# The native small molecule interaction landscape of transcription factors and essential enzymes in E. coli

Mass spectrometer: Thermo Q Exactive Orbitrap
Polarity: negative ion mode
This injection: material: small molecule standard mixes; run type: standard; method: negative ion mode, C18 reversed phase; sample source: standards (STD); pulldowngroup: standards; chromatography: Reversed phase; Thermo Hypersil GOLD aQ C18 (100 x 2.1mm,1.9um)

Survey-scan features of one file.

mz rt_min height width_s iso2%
645.106 6.47 5.8e5 8 -
629.128 6.47 4.4e5 7 48
485.191 6.47 4.1e5 7 28
323.220 6.47 3.5e5 8 -
453.177 6.47 3.2e5 7 -
357.195 6.47 3.0e5 9 -
270.110 6.47 2.4e5 8 -
483.193 6.47 2.3e5 8 -
595.425 6.47 2.3e5 6 -
617.110 6.47 2.1e5 8 -
615.148 6.47 1.8e5 7 -
357.232 6.47 1.7e5 7 -
355.233 6.47 1.6e5 7 -
601.134 6.47 1.6e5 7 -
473.174 6.47 1.5e5 7 -
471.175 6.47 1.4e5 9 -
341.218 6.47 1.4e5 9 -
519.141 6.47 1.2e5 7 -
663.098 6.47 1.2e5 10 -
459.158 6.47 1.2e5 10 -
725.382 6.47 1.2e5 5 -
449.188 6.47 1.2e5 7 -
454.273 6.47 1.1e5 56 -
389.183 6.49 1.9e5 9 -
661.525 6.49 1.6e5 6 -
563.168 6.49 1.3e5 8 -
775.063 6.49 1.3e5 9 -
731.092 6.49 1.2e5 8 -
747.070 6.49 1.1e5 9 -
423.384 6.53 7.7e5 12 -
297.279 6.53 3.5e5 15 -
397.226 6.55 1.1e5 13 -
281.248 6.56 6.2e6 8 -
411.206 6.56 4.1e5 8 -
453.270 6.56 3.7e5 72 -
535.243 6.56 1.4e5 65 -
541.163 6.60 1.7e5 9 -
497.421 6.60 1.1e5 17 -
493.426 6.61 1.5e5 13 -
403.306 6.64 1.7e5 7 -
407.265 6.66 3.0e5 74 -
437.399 6.69 2.1e5 11 -
459.326 6.70 3.7e5 7 -
269.248 6.73 1.7e6 14 -
399.206 6.73 1.3e5 17 -
519.265 6.73 1.3e5 63 -
467.286 6.75 4.9e5 52 -
551.467 6.78 1.3e5 25 -
451.291 6.89 3.1e6 67 -
421.281 6.89 4.3e5 59 -
325.311 6.89 3.7e5 13 -
453.288 6.89 1.9e5 63 -
295.264 6.89 1.8e5 12 -
406.288 6.91 1.5e5 58 -
481.301 6.95 3.1e5 28 -
186.972 6.95 2.2e5 34 -
283.136 6.95 2.2e5 12 -
369.300 6.95 1.9e5 14 -
168.962 6.95 1.5e5 92 -
422.283 6.95 1.4e5 49 -
447.223 6.95 1.4e5 110 -
465.233 6.95 1.3e5 62 -
375.293 6.97 1.3e6 35 -
543.179 6.97 1.3e6 9 -
452.294 6.97 9.2e5 64 -
465.430 6.97 8.9e5 11 -
527.202 6.97 5.5e5 8 56
703.572 6.97 2.6e5 12 -
441.262 6.97 2.5e5 42 -
673.137 6.97 2.2e5 8 -
385.227 6.97 2.1e5 11 -
657.159 6.97 1.9e5 8 -
651.488 6.97 1.5e5 5 -
643.180 6.97 1.5e5 8 -
417.214 6.97 1.3e5 16 -
511.224 6.97 1.3e5 8 -
611.167 6.97 1.3e5 8 -
451.265 6.97 1.1e5 6 -
453.214 6.97 1.1e5 8 -
539.468 6.97 1.1e5 14 -
283.264 6.98 7.4e7 9 2
413.221 6.98 3.8e6 8 -
329.288 6.98 1.9e6 33 4
397.244 6.98 1.1e6 9 101
515.184 6.98 5.2e5 8 -
351.251 6.98 4.3e5 8 -
201.889 6.98 3.3e5 8 -
689.556 6.98 2.8e5 10 -
481.208 6.98 2.6e5 9 -
497.245 6.98 2.5e5 7 30
513.222 6.98 2.1e5 9 -
501.206 6.98 1.4e5 10 -
487.190 6.98 1.3e5 12 -
659.157 6.98 1.1e5 10 -
369.249 6.98 1.1e5 11 -
385.263 7.00 1.7e5 8 -
383.265 7.00 1.4e5 8 -
999.862 7.00 1.2e5 11 -
339.326 7.03 3.4e5 15 -
336.327 7.03 1.8e5 7 -
535.472 7.03 1.4e5 11 -
405.285 7.05 5.0e5 63 -
309.279 7.05 1.1e5 15 -
435.296 7.08 2.1e5 57 -
505.332 7.09 1.2e5 7 -
383.316 7.09 1.2e5 31 -
479.446 7.13 2.0e5 14 -
557.300 7.16 1.1e5 34 -
593.514 7.17 1.4e5 18 -
216.012 7.19 1.3e5 224 -
511.293 7.22 2.2e5 48 -
297.279 7.23 5.1e5 14 15
353.342 7.23 1.2e5 17 -
417.321 7.23 1.2e5 48 -
470.856 7.23 1.1e5 123 -
467.304 7.25 2.4e5 37 -
543.284 7.25 1.5e5 79 -
601.307 7.25 1.2e5 54 -
343.303 7.27 1.7e6 29 -
420.304 7.27 4.9e5 43 -
380.896 7.27 1.1e5 99 -
581.514 7.28 1.2e5 16 -
525.309 7.30 1.5e5 40 -
479.322 7.30 1.1e5 59 -
456.857 7.31 1.2e5 140 -
455.278 7.33 3.5e5 32 -
465.306 7.34 3.8e6 39 -
419.301 7.34 1.7e6 49 -
457.275 7.34 1.5e5 30 -
326.936 7.34 1.3e5 203 -
569.317 7.34 1.2e5 35 -
367.358 7.36 3.5e5 17 -
229.025 7.36 1.2e5 136 -
507.477 7.39 7.6e5 13 -
397.332 7.39 2.3e5 10 -
325.940 7.41 1.6e5 213 -
577.519 7.41 1.5e5 17 -
476.879 7.41 1.1e5 84 -
539.325 7.45 1.2e5 28 -
311.295 7.47 1.9e6 11 -
408.891 7.50 2.8e5 275 -
381.373 7.52 3.3e5 21 -
337.311 7.52 1.5e5 9 -
521.493 7.56 1.7e5 18 -
194.981 7.61 1.1e5 104 -
627.559 7.63 1.2e5 18 -
637.589 7.64 3.2e5 16 25
433.317 7.64 1.3e5 53 -
327.308 7.77 1.1e7 32 3
829.542 7.78 2.0e5 93 -
608.823 7.78 1.2e5 69 -
549.524 7.83 5.9e5 16 -
409.404 7.83 3.0e5 23 -
492.857 7.83 1.6e5 175 -
844.561 7.85 1.4e5 99 -
523.330 7.85 1.1e5 11 -
704.298 7.86 1.6e5 4 -
312.290 7.88 3.0e5 6 -
845.559 7.88 1.4e5 84 -
754.547 7.92 2.0e5 70 -
425.363 7.92 1.6e5 19 -
677.548 7.92 1.2e5 77 -
420.908 7.96 2.6e5 203 -
220.965 7.96 1.1e5 96 -
350.887 7.96 1.1e5 81 -
453.271 7.97 1.1e5 14 -
339.326 7.99 4.8e5 14 -
755.543 7.99 1.8e5 105 -
538.848 7.99 1.5e5 132 -
753.546 8.00 2.9e5 88 -
308.926 8.02 1.6e5 135 -
831.541 8.02 1.4e5 72 -
756.546 8.05 1.1e5 61 -
423.420 8.11 2.6e5 24 -
506.857 8.14 1.2e5 100 -
410.889 8.16 1.6e5 141 -
234.980 8.16 1.2e5 134 -
353.342 8.30 2.2e5 20 -
641.572 8.33 1.7e5 116 -
591.571 8.36 3.3e5 20 -
768.564 8.36 1.2e5 85 -
592.575 8.41 1.5e5 22 -
689.582 8.41 1.4e5 106 -
522.871 8.41 1.2e5 147 -
746.798 8.42 1.1e5 22 -
622.836 8.45 1.5e5 118 -
164.969 8.45 1.1e5 197 -
207.011 8.47 1.4e5 136 -
341.196 8.47 1.1e5 29 -
544.856 8.47 1.1e5 64 -
381.337 8.48 1.2e5 16 -
882.754 8.50 1.4e5 7 -
215.092 8.50 1.3e5 152 -
451.451 8.51 2.0e5 31 -
719.570 8.53 1.7e5 113 -
415.233 8.53 1.1e5 137 -
668.789 8.61 1.3e5 10 -
367.357 8.64 6.0e5 17 -
223.976 8.64 1.2e5 117 -
612.831 8.65 1.6e5 43 -
